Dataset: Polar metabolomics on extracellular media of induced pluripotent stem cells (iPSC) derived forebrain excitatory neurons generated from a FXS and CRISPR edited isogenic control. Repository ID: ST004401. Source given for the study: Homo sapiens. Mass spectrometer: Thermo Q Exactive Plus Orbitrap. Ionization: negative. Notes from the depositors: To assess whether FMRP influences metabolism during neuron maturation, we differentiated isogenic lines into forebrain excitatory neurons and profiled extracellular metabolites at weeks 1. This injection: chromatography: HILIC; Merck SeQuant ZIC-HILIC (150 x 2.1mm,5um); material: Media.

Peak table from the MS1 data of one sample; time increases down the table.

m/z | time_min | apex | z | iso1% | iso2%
203.028 | 8.02 | 1.9e5 | - | - | -
207.080 | 8.02 | 1.9e5 | - | - | -
460.168 | 8.02 | 8.7e4 | 1 | 15 | -
135.970 | 8.02 | 8.5e4 | - | - | -
296.099 | 8.02 | 5.7e4 | - | - | -
231.099 | 8.02 | 4.8e4 | - | - | -
151.039 | 8.02 | 4.6e4 | - | - | -
333.092 | 8.02 | 3.4e4 | - | - | -
286.105 | 8.03 | 7.1e4 | - | - | -
297.153 | 8.03 | 3.9e4 | 1 | 16 | -
200.053 | 8.05 | 1.3e5 | - | - | -
165.091 | 8.05 | 8.2e4 | - | - | -
253.084 | 8.05 | 7.7e4 | - | - | -
307.084 | 8.05 | 4.5e4 | - | - | -
312.070 | 8.05 | 3.5e4 | - | - | -
340.071 | 8.05 | 3.8e4 | - | - | -
117.074 | 8.07 | 3.2e5 | - | - | -
329.040 | 8.07 | 1.5e5 | - | - | -
129.018 | 8.07 | 9.4e4 | - | - | -
221.067 | 8.07 | 3.5e4 | - | - | -
330.038 | 8.07 | 3.3e4 | - | - | -
271.091 | 8.09 | 1.2e5 | - | - | -
239.040 | 8.09 | 1.1e5 | - | - | -
244.083 | 8.09 | 8.0e4 | - | - | -
198.088 | 8.09 | 4.2e4 | - | - | -
457.156 | 8.09 | 4.1e4 | - | - | -
270.111 | 8.09 | 4.0e4 | - | - | -
282.034 | 8.09 | 3.4e4 | - | - | -
152.071 | 8.09 | 3.3e4 | - | - | -
331.036 | 8.10 | 5.9e4 | 1 | 10 | -
212.053 | 8.12 | 1.2e5 | - | - | -
102.018 | 8.12 | 7.6e4 | - | - | -
211.097 | 8.12 | 7.3e4 | - | - | -
278.982 | 8.12 | 3.6e4 | - | - | -
117.055 | 8.12 | 3.6e4 | - | - | -
103.002 | 8.12 | 3.5e4 | - | - | -
132.029 | 8.12 | 3.5e4 | - | - | -
242.052 | 8.14 | 2.4e5 | - | - | -
119.034 | 8.14 | 2.3e5 | - | - | -
176.056 | 8.14 | 2.1e5 | - | - | -
131.053 | 8.14 | 1.9e5 | - | - | -
100.984 | 8.14 | 5.0e4 | - | - | -
317.085 | 8.14 | 4.9e4 | - | - | -
272.126 | 8.14 | 4.5e4 | - | - | -
307.103 | 8.16 | 1.2e5 | 1 | 10 | -
97.028 | 8.16 | 8.0e4 | - | - | -
135.030 | 8.16 | 6.8e4 | - | - | -
417.155 | 8.16 | 3.7e4 | - | - | -
94.037 | 8.16 | 3.3e4 | - | - | -
88.039 | 8.19 | 2.1e5 | - | - | -
366.049 | 8.19 | 1.2e5 | - | - | -
154.041 | 8.19 | 5.7e4 | - | - | -
353.096 | 8.19 | 4.1e4 | - | - | -
238.095 | 8.19 | 3.5e4 | - | - | -
187.062 | 8.21 | 3.3e5 | - | - | -
162.066 | 8.21 | 3.3e5 | - | - | -
202.073 | 8.21 | 3.2e5 | - | - | -
93.008 | 8.21 | 3.0e5 | - | - | -
149.046 | 8.21 | 2.7e5 | - | - | -
173.046 | 8.21 | 2.7e5 | - | - | -
146.035 | 8.21 | 2.6e5 | - | - | -
160.051 | 8.21 | 2.5e5 | - | - | -
177.077 | 8.21 | 2.5e5 | - | - | -
213.089 | 8.21 | 2.3e5 | - | - | -
216.089 | 8.21 | 2.3e5 | - | - | -
210.078 | 8.21 | 2.3e5 | - | - | -
108.055 | 8.21 | 2.2e5 | - | - | -
184.062 | 8.21 | 2.2e5 | - | - | -
196.072 | 8.21 | 2.2e5 | - | - | -
116.024 | 8.21 | 2.2e5 | - | - | -
158.046 | 8.21 | 2.1e5 | - | - | -
119.024 | 8.21 | 2.1e5 | - | - | -
154.054 | 8.21 | 2.0e5 | - | - | -
185.083 | 8.21 | 1.8e5 | - | - | -
94.003 | 8.21 | 1.8e5 | - | - | -
183.067 | 8.21 | 1.8e5 | - | - | -
201.078 | 8.21 | 1.7e5 | - | - | -
100.039 | 8.21 | 1.7e5 | - | - | -
196.062 | 8.21 | 1.7e5 | - | - | -
135.030 | 8.21 | 1.7e5 | - | - | -
152.046 | 8.21 | 1.7e5 | - | - | -
138.066 | 8.21 | 1.6e5 | - | - | -
147.030 | 8.21 | 1.5e5 | - | - | -
120.019 | 8.21 | 1.5e5 | - | - | -
174.066 | 8.21 | 1.5e5 | - | - | -
150.030 | 8.21 | 1.5e5 | - | - | -
123.019 | 8.21 | 1.5e5 | - | - | -
156.056 | 8.21 | 1.4e5 | - | - | -
158.035 | 8.21 | 1.3e5 | - | - | -
134.071 | 8.21 | 1.3e5 | - | - | -
191.057 | 8.21 | 1.3e5 | - | - | -
159.030 | 8.21 | 1.3e5 | - | - | -
178.061 | 8.21 | 1.3e5 | - | - | -
142.040 | 8.21 | 1.3e5 | - | - | -
119.060 | 8.21 | 1.2e5 | - | - | -
211.073 | 8.21 | 1.2e5 | - | - | -
203.093 | 8.21 | 1.2e5 | - | - | -
135.066 | 8.21 | 1.2e5 | - | - | -
226.073 | 8.21 | 1.2e5 | - | - | -
243.100 | 8.21 | 1.1e5 | - | - | -
169.051 | 8.21 | 1.1e5 | - | - | -
164.082 | 8.21 | 1.1e5 | - | - | -
115.014 | 8.21 | 1.1e5 | - | - | -
185.046 | 8.21 | 1.0e5 | - | - | -
200.057 | 8.21 | 1.0e5 | - | - | -
199.073 | 8.21 | 1.0e5 | - | - | -
140.046 | 8.21 | 1.0e5 | - | - | -
223.073 | 8.21 | 1.0e5 | - | - | -
158.071 | 8.21 | 8.9e4 | - | - | -
205.072 | 8.21 | 8.9e4 | - | - | -
135.019 | 8.21 | 8.7e4 | - | - | -
546.173 | 8.21 | 7.9e4 | - | - | -
232.084 | 8.21 | 7.8e4 | - | - | -
180.077 | 8.21 | 7.6e4 | - | - | -
172.051 | 8.21 | 7.4e4 | - | - | -
149.035 | 8.21 | 7.2e4 | - | - | -
177.041 | 8.21 | 7.2e4 | - | - | -
117.045 | 8.21 | 7.2e4 | - | - | -
149.054 | 8.21 | 7.1e4 | - | - | -
108.044 | 8.21 | 7.1e4 | - | - | -
190.062 | 8.21 | 7.1e4 | - | - | -
215.093 | 8.21 | 7.0e4 | - | - | -
217.073 | 8.21 | 6.9e4 | - | - | -
97.003 | 8.21 | 6.7e4 | - | - | -
108.032 | 8.21 | 6.5e4 | - | - | -
104.024 | 8.21 | 6.3e4 | - | - | -
401.076 | 8.21 | 6.2e4 | - | - | -
189.041 | 8.21 | 6.1e4 | - | - | -
192.077 | 8.21 | 5.7e4 | - | - | -
96.044 | 8.21 | 5.5e4 | - | - | -
240.100 | 8.21 | 5.5e4 | - | - | -
227.068 | 8.21 | 5.4e4 | - | - | -
222.078 | 8.21 | 5.3e4 | - | - | -
220.084 | 8.21 | 5.2e4 | - | - | -
264.100 | 8.21 | 4.6e4 | - | - | -
102.027 | 8.21 | 4.5e4 | - | - | -
208.062 | 8.21 | 4.4e4 | - | - | -
168.077 | 8.21 | 4.3e4 | - | - | -
256.084 | 8.21 | 4.1e4 | - | - | -
242.068 | 8.21 | 4.0e4 | - | - | -
241.121 | 8.21 | 3.9e4 | - | - | -
250.085 | 8.21 | 3.6e4 | - | - | -
278.116 | 8.21 | 3.5e4 | - | - | -
95.060 | 8.21 | 3.5e4 | - | - | -
248.079 | 8.21 | 3.4e4 | - | - | -
228.089 | 8.22 | 1.7e5 | - | - | -
229.084 | 8.22 | 9.3e4 | - | - | -
238.084 | 8.22 | 4.7e4 | - | - | -
248.065 | 8.22 | 4.7e4 | - | - | -
231.088 | 8.22 | 4.5e4 | - | - | -
226.084 | 8.22 | 3.9e4 | - | - | -
445.083 | 8.22 | 3.7e4 | - | - | -
367.130 | 8.22 | 3.3e4 | - | - | -
547.170 | 8.24 | 3.2e5 | 1 | 20 | 5
169.097 | 8.24 | 2.3e5 | - | - | -
117.019 | 8.24 | 1.8e5 | - | - | -
239.140 | 8.24 | 1.4e5 | - | - | -
199.062 | 8.24 | 1.2e5 | - | - | -
241.084 | 8.24 | 1.2e5 | - | - | -
99.008 | 8.24 | 1.1e5 | - | - | -
213.078 | 8.24 | 1.0e5 | - | - | -
255.100 | 8.24 | 9.9e4 | - | - | -
176.082 | 8.24 | 9.7e4 | - | - | -
238.128 | 8.24 | 8.4e4 | - | - | -
115.029 | 8.24 | 8.1e4 | - | - | -
148.062 | 8.24 | 7.5e4 | - | - | -
201.089 | 8.24 | 6.9e4 | - | - | -
197.083 | 8.24 | 6.3e4 | - | - | -
92.046 | 8.24 | 6.2e4 | - | - | -
239.068 | 8.24 | 5.5e4 | - | - | -
144.019 | 8.24 | 5.4e4 | - | - | -
258.100 | 8.24 | 5.3e4 | - | - | -
205.035 | 8.24 | 4.6e4 | - | - | -
270.100 | 8.24 | 4.4e4 | - | - | -
281.116 | 8.24 | 4.3e4 | - | - | -
207.051 | 8.24 | 4.2e4 | - | - | -
221.067 | 8.24 | 4.1e4 | - | - | -
296.127 | 8.24 | 4.0e4 | - | - | -
375.078 | 8.24 | 3.9e4 | - | - | -
170.072 | 8.24 | 3.9e4 | - | - | -
285.111 | 8.24 | 3.9e4 | - | - | -
252.089 | 8.24 | 3.7e4 | - | - | -
268.095 | 8.24 | 3.7e4 | - | - | -
234.100 | 8.24 | 3.4e4 | - | - | -
221.104 | 8.24 | 3.4e4 | - | - | -
245.116 | 8.24 | 3.4e4 | - | - | -
160.081 | 8.26 | 2.4e5 | - | - | -
95.013 | 8.26 | 1.2e5 | - | - | -
359.120 | 8.26 | 9.9e4 | - | - | -
417.188 | 8.26 | 8.4e4 | - | - | -
349.162 | 8.26 | 7.6e4 | 1 | 11 | -
220.101 | 8.26 | 5.1e4 | - | - | -
162.055 | 8.26 | 4.3e4 | - | - | -
141.019 | 8.26 | 4.2e4 | - | - | -
252.030 | 8.26 | 4.0e4 | - | - | -
376.082 | 8.26 | 3.6e4 | - | - | -
143.034 | 8.28 | 3.3e5 | - | - | -
399.046 | 8.28 | 2.6e5 | - | - | -
125.023 | 8.28 | 2.3e5 | - | - | -
283.030 | 8.28 | 1.4e5 | - | - | -
122.975 | 8.28 | 9.2e4 | - | - | -
193.054 | 8.28 | 8.8e4 | - | - | -
139.006 | 8.28 | 5.6e4 | - | - | -
258.047 | 8.28 | 5.6e4 | - | - | -
167.057 | 8.28 | 4.2e4 | - | - | -
385.116 | 8.28 | 3.3e4 | - | - | -
335.130 | 8.29 | 7.5e4 | - | - | -
361.008 | 8.29 | 5.2e4 | 1 | 12 | -
195.050 | 8.31 | 3.3e5 | - | - | -
83.013 | 8.31 | 1.0e5 | - | - | -
111.008 | 8.31 | 5.1e4 | - | - | -
387.034 | 8.31 | 4.2e4 | - | - | -
115.050 | 8.31 | 3.4e4 | - | - | -
153.016 | 8.31 | 3.4e4 | - | - | -
145.061 | 8.33 | 2.4e5 | - | - | -
72.992 | 8.33 | 1.5e5 | - | - | -
228.990 | 8.33 | 8.3e4 | - | - | -
127.050 | 8.33 | 8.0e4 | - | - | -
195.039 | 8.33 | 6.9e4 | - | - | -
154.041 | 8.33 | 4.9e4 | - | - | -
192.077 | 8.33 | 4.1e4 | - | - | -
153.029 | 8.33 | 4.1e4 | - | - | -
152.071 | 8.33 | 4.0e4 | - | - | -
167.107 | 8.33 | 3.4e4 | - | - | -
215.056 | 8.33 | 3.4e4 | - | - | -
103.002 | 8.36 | 1.2e5 | - | - | -
115.003 | 8.36 | 1.1e5 | - | - | -
401.041 | 8.36 | 1.1e5 | - | - | -
381.085 | 8.36 | 9.9e4 | 1 | 10 | -
163.024 | 8.36 | 7.1e4 | - | - | -
79.956 | 8.36 | 6.3e4 | - | - | -
157.013 | 8.36 | 6.2e4 | - | - | -
154.070 | 8.36 | 5.5e4 | - | - | -
301.059 | 8.36 | 5.4e4 | - | - | -
105.018 | 8.36 | 4.7e4 | - | - | -
163.975 | 8.36 | 3.3e4 | - | - | -
433.040 | 8.36 | 3.3e4 | - | - | -
136.039 | 8.36 | 3.3e4 | - | - | -
227.992 | 8.38 | 2.2e5 | - | - | -
175.024 | 8.38 | 1.9e5 | - | - | -
135.030 | 8.40 | 6.2e4 | - | - | -
133.013 | 8.40 | 3.9e4 | - | - | -
140.034 | 8.40 | 3.5e4 | - | - | -
370.087 | 8.40 | 3.2e4 | - | - | -
487.179 | 8.41 | 3.4e4 | - | - | -
113.034 | 8.43 | 2.8e5 | - | - | -
144.066 | 8.43 | 2.7e5 | - | - | -
116.034 | 8.43 | 2.6e5 | - | - | -
308.098 | 8.43 | 1.2e5 | - | - | -
311.110 | 8.43 | 9.2e4 | - | - | -
124.039 | 8.43 | 8.5e4 | - | - | -
443.140 | 8.43 | 8.4e4 | - | - | -
103.039 | 8.43 | 4.6e4 | - | - | -
144.044 | 8.43 | 3.9e4 | - | - | -
224.068 | 8.43 | 3.3e4 | - | - | -
222.098 | 8.43 | 2.9e5 | - | - | -
94.037 | 8.45 | 4.3e4 | - | - | -
528.162 | 8.46 | 4.0e4 | - | - | -
529.159 | 8.48 | 1.4e5 | 1 | 23 | -
420.124 | 8.48 | 4.0e4 | 1 | 16 | -
188.056 | 8.50 | 1.8e5 | - | - | -
114.018 | 8.50 | 1.8e5 | - | - | -
117.019 | 8.50 | 1.6e5 | - | - | -
225.089 | 8.50 | 1.5e5 | - | - | -
96.055 | 8.50 | 1.2e5 | - | - | -
76.003 | 8.50 | 9.0e4 | - | - | -
241.084 | 8.50 | 8.2e4 | - | - | -
193.072 | 8.50 | 7.9e4 | - | - | -
84.044 | 8.50 | 7.6e4 | - | - | -
104.024 | 8.50 | 7.0e4 | - | - | -
182.046 | 8.50 | 6.7e4 | - | - | -
288.070 | 8.50 | 6.3e4 | 1 | 8 | -
170.046 | 8.50 | 6.2e4 | - | - | -
182.056 | 8.50 | 5.8e4 | - | - | -
79.029 | 8.50 | 5.5e4 | - | - | -
144.019 | 8.50 | 5.3e4 | - | - | -
187.073 | 8.50 | 5.2e4 | - | - | -
115.014 | 8.50 | 5.1e4 | - | - | -
97.003 | 8.50 | 5.1e4 | - | - | -
84.019 | 8.50 | 5.0e4 | - | - | -
167.057 | 8.50 | 4.8e4 | - | - | -
149.054 | 8.50 | 4.7e4 | - | - | -
96.044 | 8.50 | 4.7e4 | - | - | -
219.088 | 8.50 | 4.7e4 | - | - | -
227.105 | 8.50 | 4.6e4 | - | - | -
154.068 | 8.50 | 4.4e4 | - | - | -
95.060 | 8.50 | 4.4e4 | - | - | -
197.057 | 8.50 | 4.3e4 | - | - | -
106.036 | 8.50 | 4.3e4 | - | - | -
153.028 | 8.50 | 3.8e4 | - | - | -
253.121 | 8.50 | 3.5e4 | - | - | -
153.066 | 8.50 | 3.5e4 | - | - | -
227.093 | 8.50 | 3.4e4 | - | - | -
250.085 | 8.50 | 3.2e4 | - | - | -
578.195 | 8.51 | 1.6e5 | 1 | 18 | -
274.105 | 8.51 | 8.3e4 | - | - | -
630.187 | 8.51 | 4.0e4 | 1 | 26 | -
555.167 | 8.51 | 3.7e4 | 1 | 17 | -
535.152 | 8.52 | 1.9e5 | 1 | 22 | -
387.115 | 8.52 | 7.8e4 | - | - | -
203.057 | 8.52 | 6.3e4 | - | - | -
400.044 | 8.52 | 5.8e4 | - | - | -
130.081 | 8.52 | 4.7e4 | - | - | -
115.050 | 8.52 | 4.1e4 | - | - | -
112.050 | 8.52 | 3.7e4 | - | - | -
378.089 | 8.53 | 9.5e4 | - | - | -
262.985 | 8.55 | 1.4e5 | - | - | -
117.019 | 8.55 | 1.3e5 | - | - | -
172.070 | 8.55 | 6.1e4 | - | - | -
212.057 | 8.55 | 5.9e4 | - | - | -
118.004 | 8.55 | 5.8e4 | - | - | -
168.077 | 8.55 | 5.0e4 | - | - | -
192.077 | 8.55 | 4.0e4 | - | - | -
134.054 | 8.55 | 3.4e4 | - | - | -
379.083 | 8.55 | 2.0e5 | 1 | 18 | -
518.161 | 8.55 | 5.5e4 | 1 | 21 | -
475.168 | 8.55 | 5.5e4 | 1 | 19 | -
534.168 | 8.57 | 1.8e5 | 1 | 22 | -
683.226 | 8.57 | 1.3e5 | 1 | 31 | 9
293.099 | 8.57 | 1.1e5 | 1 | 9 | -
135.030 | 8.57 | 1.0e5 | - | - | -
74.992 | 8.57 | 8.8e4 | - | - | -
217.072 | 8.57 | 6.7e4 | - | - | -
137.046 | 8.57 | 6.5e4 | - | - | -
160.070 | 8.57 | 3.9e4 | - | - | -
126.018 | 8.57 | 3.7e4 | - | - | -
434.038 | 8.58 | 6.0e4 | - | - | -
363.091 | 8.60 | 1.9e5 | 1 | 14 | -
229.988 | 8.60 | 1.1e5 | - | - | -
212.067 | 8.60 | 6.3e4 | - | - | -
158.126 | 8.60 | 4.0e4 | - | - | -
265.083 | 8.60 | 7.1e4 | - | - | -
579.241 | 8.60 | 7.1e4 | 1 | 25 | -
579.207 | 8.60 | 3.6e4 | - | - | -
144.045 | 8.62 | 4.2e4 | - | - | -
216.036 | 8.62 | 4.1e4 | - | - | -
95.060 | 8.62 | 3.6e4 | - | - | -
94.037 | 8.62 | 3.4e4 | - | - | -
180.066 | 8.62 | 3.3e4 | - | - | -
141.066 | 8.67 | 4.4e4 | - | - | -
468.134 | 8.70 | 3.5e4 | 1 | 20 | -
154.055 | 8.72 | 9.0e4 | - | - | -
258.071 | 8.72 | 5.5e4 | 1 | 9 | -
269.007 | 8.72 | 4.2e4 | - | - | -
134.071 | 8.74 | 1.3e5 | - | - | -
154.068 | 8.74 | 8.2e4 | - | - | -
126.017 | 8.74 | 5.2e4 | - | - | -
153.030 | 8.74 | 5.2e4 | - | - | -
218.104 | 8.74 | 5.1e4 | - | - | -
108.032 | 8.74 | 4.9e4 | - | - | -
149.054 | 8.74 | 4.7e4 | - | - | -
117.045 | 8.74 | 4.5e4 | - | - | -
119.043 | 8.74 | 4.4e4 | - | - | -
115.050 | 8.74 | 4.3e4 | - | - | -
187.098 | 8.74 | 4.3e4 | - | - | -
141.030 | 8.74 | 4.0e4 | - | - | -
207.088 | 8.74 | 3.9e4 | - | - | -
144.019 | 8.74 | 3.8e4 | - | - | -
192.077 | 8.74 | 3.6e4 | - | - | -
206.068 | 8.74 | 3.6e4 | - | - | -
97.003 | 8.74 | 3.5e4 | - | - | -
189.041 | 8.74 | 3.3e4 | - | - | -
284.099 | 8.77 | 1.7e5 | - | - | -
315.025 | 8.77 | 1.1e5 | - | - | -
154.055 | 8.77 | 1.0e5 | - | - | -
144.014 | 8.77 | 8.1e4 | - | - | -
165.077 | 8.77 | 7.3e4 | - | - | -
115.029 | 8.77 | 5.6e4 | - | - | -
147.055 | 8.77 | 5.3e4 | - | - | -
132.039 | 8.77 | 5.1e4 | - | - | -
94.040 | 8.77 | 5.1e4 | - | - | -
115.014 | 8.77 | 4.7e4 | - | - | -
122.071 | 8.77 | 4.3e4 | - | - | -
332.118 | 8.77 | 4.2e4 | - | - | -
112.050 | 8.77 | 4.1e4 | - | - | -
136.039 | 8.77 | 3.8e4 | - | - | -
84.019 | 8.77 | 3.7e4 | - | - | -
72.008 | 8.79 | 2.7e5 | - | - | -
104.030 | 8.79 | 1.1e5 | - | - | -
104.037 | 8.79 | 8.4e4 | - | - | -
104.029 | 8.79 | 5.2e4 | - | - | -
83.013 | 8.79 | 4.5e4 | - | - | -
79.029 | 8.79 | 4.2e4 | - | - | -
140.034 | 8.79 | 3.6e4 | - | - | -
253.042 | 8.79 | 9.5e4 | - | - | -
336.090 | 8.79 | 5.4e4 | 1 | 16 | -
349.019 | 8.79 | 4.4e4 | - | - | -
217.063 | 8.81 | 1.9e5 | - | - | -
159.992 | 8.81 | 8.6e4 | - | - | -
216.067 | 8.81 | 5.4e4 | - | - | -
303.069 | 8.81 | 4.6e4 | - | - | -
352.068 | 8.81 | 4.6e4 | 1 | 8 | -
77.968 | 8.81 | 4.4e4 | - | - | -
104.000 | 8.81 | 4.4e4 | - | - | -
147.048 | 8.81 | 4.0e4 | - | - | -
285.987 | 8.81 | 3.8e4 | - | - | -
275.024 | 8.81 | 3.5e4 | - | - | -
239.040 | 8.84 | 2.3e5 | - | - | -
144.027 | 8.84 | 1.6e5 | - | - | -
319.076 | 8.84 | 1.1e5 | 1 | 14 | -
